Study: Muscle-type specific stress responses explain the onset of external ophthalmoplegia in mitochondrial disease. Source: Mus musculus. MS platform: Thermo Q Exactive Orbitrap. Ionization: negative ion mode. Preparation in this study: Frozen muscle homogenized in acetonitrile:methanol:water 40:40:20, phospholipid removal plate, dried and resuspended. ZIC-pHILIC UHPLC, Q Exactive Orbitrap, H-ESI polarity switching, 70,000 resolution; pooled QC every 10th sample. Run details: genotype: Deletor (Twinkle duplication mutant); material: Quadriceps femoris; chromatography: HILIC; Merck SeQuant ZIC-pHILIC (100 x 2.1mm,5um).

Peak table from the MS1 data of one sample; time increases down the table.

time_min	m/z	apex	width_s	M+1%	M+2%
6.06	293.052	1.5e6	13	-	-
6.08	56.996	2.2e6	57	-	-
6.09	179.056	5.1e6	28	-	-
6.09	61.006	4.8e6	8	-	-
6.09	337.016	6.0e5	9	-	-
6.09	145.984	5.2e5	7	-	-
6.11	186.046	6.9e6	57	9	32
6.11	60.991	2.8e6	12	-	-
6.11	262.977	8.7e5	20	-	-
6.11	172.987	5.4e5	16	-	-
6.15	153.555	9.7e5	7	-	-
6.15	73.030	4.3e5	8	-	-
6.17	103.041	4.1e6	7	-	-
6.17	129.031	1.2e6	7	-	-
6.17	161.057	1.1e6	6	-	-
6.17	85.030	4.7e5	48	-	-
6.19	63.993	7.0e5	7	-	-
6.21	119.035	2.3e6	9	-	-
6.21	217.053	3.2e5	7	-	-
6.23	248.071	4.8e5	8	-	-
6.23	62.985	4.7e5	8	-	-
6.25	146.966	1.9e6	9	-	-
6.25	61.975	6.2e5	8	-	-
6.25	116.036	4.2e5	10	-	-
6.27	227.202	2.8e5	7	-	-
6.29	91.022	4.2e5	41	-	-
6.29	206.950	4.1e5	19	-	-
6.29	145.984	3.4e5	17	-	-
6.29	135.971	3.3e5	9	-	-
6.35	128.035	8.0e6	3	-	-
6.35	61.006	7.4e6	7	-	-
6.35	152.002	5.7e5	12	-	-
6.35	140.978	2.9e5	10	-	-
6.37	237.125	5.6e5	14	-	-
6.37	147.066	3.6e5	22	-	-
6.40	126.905	5.4e5	9	-	-
6.42	80.965	4.5e5	37	-	-
6.44	61.006	8.1e6	21	-	-
6.44	150.017	1.6e6	10	-	-
6.44	217.083	4.3e5	13	-	-
6.44	322.114	3.0e5	10	-	-
6.46	60.980	8.1e6	7	-	-
6.46	178.041	2.0e6	14	-	-
6.46	190.010	6.2e5	8	-	-
6.46	204.088	6.2e5	19	-	-
6.46	142.996	3.5e5	23	-	-
6.46	212.018	3.1e5	10	-	-
6.46	96.970	2.8e5	26	-	-
6.46	132.092	2.3e5	9	-	-
6.46	364.065	2.2e5	7	-	-
6.48	357.089	3.4e6	17	14	-
6.48	264.109	1.1e6	20	-	-
6.48	183.028	2.1e5	14	-	-
6.50	348.091	1.2e6	21	-	-
6.50	308.073	4.8e5	17	-	-
6.50	220.119	2.5e5	9	-	-
6.50	99.007	2.1e5	8	-	-
6.52	103.041	3.7e6	13	-	-
6.52	379.071	4.4e5	13	-	-
6.54	158.119	8.3e5	19	-	-
6.54	195.045	5.6e5	20	-	-
6.54	60.022	3.4e5	22	-	-
6.54	155.010	3.1e5	14	-	-
6.56	202.109	8.4e5	20	-	-
6.56	189.088	3.5e5	22	-	-
6.58	160.098	1.1e6	19	-	-
6.58	286.091	3.3e5	15	-	-
6.60	100.053	7.3e5	13	-	-
6.60	235.082	6.2e5	14	-	-
6.60	182.049	2.7e5	19	-	-
6.62	143.108	3.3e5	34	-	-
6.64	163.061	1.2e6	29	-	-
6.66	59.014	3.5e6	12	-	-
6.66	115.040	2.2e5	8	-	-
6.68	100.986	5.4e6	26	-	-
6.68	89.028	7.4e5	8	-	-
6.71	60.980	7.2e6	5	-	-
6.71	201.113	1.1e6	16	-	-
6.71	114.056	2.3e5	7	-	-
6.75	289.141	2.8e5	16	-	-
6.75	87.045	2.3e5	13	-	-
6.79	61.006	8.6e6	6	-	-
6.79	122.968	1.1e6	13	-	-
6.79	122.976	3.1e5	20	-	-
6.81	143.046	1.4e6	12	-	-
6.81	116.072	1.1e6	6	-	-
6.81	100.041	4.5e5	10	-	-
6.81	144.030	3.1e5	7	-	-
6.81	126.020	2.6e5	10	-	-
6.83	297.157	5.4e5	15	-	-
6.87	178.072	1.8e6	15	-	-
6.87	101.061	3.3e5	59	-	-
6.87	96.970	2.4e5	10	-	-
6.89	146.046	7.6e6	7	6	-
6.89	59.014	3.5e6	14	-	-
6.91	116.072	1.5e6	7	-	-
6.91	74.025	3.0e5	24	-	-
6.93	60.980	8.4e6	16	-	-
6.93	146.046	7.7e6	7	-	-
6.95	119.035	1.7e6	10	-	-
6.95	89.022	7.9e5	33	-	-
6.95	60.010	6.5e5	8	-	-
6.95	60.021	3.6e5	74	-	-
6.97	148.044	4.3e6	5	-	-
6.97	256.236	8.7e5	16	-	-
6.97	157.013	7.7e5	14	-	-
6.97	227.202	6.1e5	26	-	-
6.98	233.078	3.3e5	8	-	-
7.02	61.006	8.5e6	16	-	-
7.02	384.153	3.4e5	9	-	-
7.04	124.992	4.6e6	10	-	-
7.04	351.056	1.5e6	19	-	-
7.04	60.022	3.7e5	17	-	-
7.06	389.012	4.7e5	20	-	-
7.06	209.024	3.4e5	6	-	-
7.06	126.987	2.2e5	8	-	-
7.08	191.020	2.6e6	50	-	-
7.08	129.020	2.0e6	34	-	-
7.08	268.070	6.8e5	15	-	-
7.08	345.022	5.1e5	20	-	-
7.08	329.048	5.0e5	21	-	-
7.08	61.045	4.4e5	22	-	-
7.08	72.970	3.5e5	7	-	-
7.08	438.107	3.3e5	10	-	-
7.10	535.154	3.2e6	10	30	-
7.10	557.138	1.1e6	12	-	-
7.10	143.108	2.7e5	28	-	-
7.12	59.014	3.4e6	15	-	-
7.12	289.056	2.3e6	16	14	-
7.12	189.041	9.0e5	13	-	-
7.12	357.105	3.0e5	14	-	-
7.12	128.036	2.8e5	17	-	-
7.12	349.019	2.8e5	6	-	-
7.14	163.061	1.7e6	19	-	-
7.14	150.040	7.1e5	16	-	-
7.14	91.022	4.1e5	28	-	-
7.14	115.040	3.0e5	14	-	-
7.14	136.028	3.0e5	13	-	-
7.14	86.025	2.1e5	12	-	-
7.16	305.030	2.3e6	20	12	-
7.16	573.111	7.9e5	12	-	-
7.16	367.030	6.4e5	16	-	-
7.16	307.066	3.5e5	10	-	-
7.20	61.006	7.7e6	6	-	-
7.20	60.990	2.2e6	7	-	-
7.20	60.997	2.2e6	10	-	-
7.20	56.996	1.3e6	13	-	-
7.22	60.980	4.3e6	7	-	-
7.22	162.077	4.4e5	22	-	-
7.22	87.045	2.4e5	10	-	-
7.24	60.995	5.5e6	6	-	-
7.28	289.141	3.7e5	21	-	-
7.29	129.019	1.3e6	5	-	-
7.29	89.028	3.4e5	13	-	-
7.29	185.022	2.2e5	10	-	-
7.33	139.976	3.9e6	14	-	-
7.33	56.996	1.2e6	13	-	-
7.35	59.014	2.8e6	10	-	-
7.35	75.009	2.8e6	13	-	-
7.35	204.913	1.0e6	21	-	-
7.35	169.098	2.3e5	17	-	-
7.37	260.880	2.2e5	8	-	-
7.39	138.942	1.1e6	44	-	-
7.39	89.003	3.9e5	7	-	-
7.41	139.976	3.6e6	5	-	-
7.41	116.960	3.3e6	16	-	-
7.41	166.054	1.4e6	52	-	-
7.41	182.931	1.4e6	53	-	-
7.41	149.046	8.6e5	14	-	-
7.41	157.123	5.2e5	14	-	-
7.41	161.958	3.0e5	23	-	-
7.43	61.005	7.8e6	5	-	-
7.43	60.990	3.7e6	7	-	-
7.43	225.065	7.6e5	12	-	-
7.43	155.046	2.7e5	12	-	-
7.45	60.980	8.5e6	13	-	-
7.45	180.034	3.2e5	14	-	-
7.47	61.006	6.6e6	8	-	-
7.47	137.036	1.2e6	13	-	-
7.47	136.040	6.2e5	12	-	-
7.47	281.031	3.0e5	13	-	-
7.49	203.083	8.1e6	14	13	-
7.49	201.042	3.9e5	9	-	-
7.51	241.039	1.9e6	15	18	-
7.51	357.089	3.0e5	7	-	-
7.53	56.996	1.2e6	21	-	-
7.53	282.888	2.9e5	14	-	-
7.55	60.980	8.0e6	9	-	-
7.55	116.960	4.3e6	10	-	-
7.55	139.976	4.2e6	9	-	-
7.55	236.994	1.5e6	13	-	-
7.55	422.144	3.5e5	8	-	-
7.55	280.983	3.0e5	8	-	-
7.57	59.014	3.5e6	63	-	-
7.57	221.020	7.0e5	12	-	-
7.57	222.885	2.6e5	10	-	-
7.57	91.668	2.1e5	12	-	-
7.63	200.942	4.3e5	42	-	-
7.63	143.108	2.9e5	30	-	-
7.64	89.048	4.8e5	39	-	-
